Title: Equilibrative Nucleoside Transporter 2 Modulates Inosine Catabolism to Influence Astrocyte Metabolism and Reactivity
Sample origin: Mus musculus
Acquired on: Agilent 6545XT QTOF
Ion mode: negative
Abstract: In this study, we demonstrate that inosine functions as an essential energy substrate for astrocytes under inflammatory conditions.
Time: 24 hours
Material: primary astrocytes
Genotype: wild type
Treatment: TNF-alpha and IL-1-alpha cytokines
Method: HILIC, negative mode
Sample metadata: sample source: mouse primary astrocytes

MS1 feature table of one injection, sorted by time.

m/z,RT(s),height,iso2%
99.0,14,3.1e2,-
131.0,17,2.9e2,-
231.0,19,3.3e2,-
69.0,22,3.6e2,-
231.0,28,2.8e2,-
99.0,30,2.9e2,-
99.0,35,3.0e2,-
80.9,39,2.8e2,-
117.0,41,3.3e2,-
231.0,42,2.8e2,-
201.0,67,3.3e2,-
324.8,68,2.5e2,-
344.9,75,3.5e2,-
146.0,92,3.0e2,-
72.0,92,2.8e2,-
148.0,92,2.8e2,-
355.0,95,3.5e2,-
87.0,109,3.3e2,-
183.0,113,3.5e2,-
103.0,114,3.4e2,-
232.9,114,3.3e2,-
160.8,128,3.3e2,-
162.8,130,3.5e2,-
118.0,131,3.5e2,-
203.1,136,3.5e2,-
117.0,139,3.4e2,-
73.0,150,2.8e2,-
296.0,151,3.4e2,-
73.0,157,2.5e2,-
73.0,165,2.8e2,-
62.0,174,2.6e2,-
237.1,180,3.0e2,-
206.0,187,3.5e2,-
173.0,188,2.7e2,-
175.0,190,3.2e2,-
903.7,198,3.6e2,-
952.7,198,3.2e2,-
940.7,198,2.7e2,-
1180.7,199,2.9e2,-
1030.7,200,2.7e2,-
932.7,200,2.7e2,-
1177.7,201,3.4e2,-
961.8,202,2.6e2,-
749.8,205,3.5e2,-
1011.8,205,2.8e2,-
1255.7,205,2.2e2,-
1010.8,207,3.4e2,-
1089.8,208,3.2e2,-
1109.7,208,2.4e2,-
1256.7,209,3.2e2,-
1059.7,210,3.2e2,-
1206.7,211,3.6e2,-
1238.7,211,3.5e2,-
1157.7,211,2.8e2,-
651.9,211,3.0e2,-
1236.2,212,2.4e2,-
1305.7,213,2.8e2,-
1207.7,213,3.4e2,-
1108.7,213,3.2e2,-
1335.7,214,2.9e2,-
989.8,214,2.7e2,-
1332.7,215,3.4e2,-
1187.2,215,3.0e2,-
847.8,215,2.9e2,-
1255.7,215,3.5e2,-
1138.3,215,3.1e2,-
1026.0,223,3.4e2,-
756.0,224,3.4e2,-
802.9,226,2.6e2,-
720.9,227,3.4e2,-
236.9,245,3.5e2,-
168.0,246,3.1e2,-
195.1,255,2.8e2,-
173.0,256,3.5e2,-
217.0,258,3.0e2,-
97.0,261,3.3e2,-
457.0,270,3.5e2,-
391.0,272,3.1e2,-
61.0,275,3.6e2,-
110.1,279,3.1e2,-
154.1,280,2.6e2,-
116.9,282,2.7e2,-
194.9,296,2.6e2,-
97.0,298,3.5e2,-
62.0,302,3.3e2,-
99.9,309,3.1e2,-
181.0,327,2.9e2,-
338.9,327,3.5e2,-
259.0,329,3.4e2,-
179.9,331,2.6e2,-
234.0,335,2.9e2,-
334.9,337,2.8e2,-
88.0,341,3.0e2,-
173.0,341,2.6e2,-
86.0,342,3.1e2,-
340.6,343,3.0e2,-
78.0,349,3.2e2,-
435.1,351,3.4e2,-
234.0,351,3.2e2,-
178.9,352,2.7e2,-
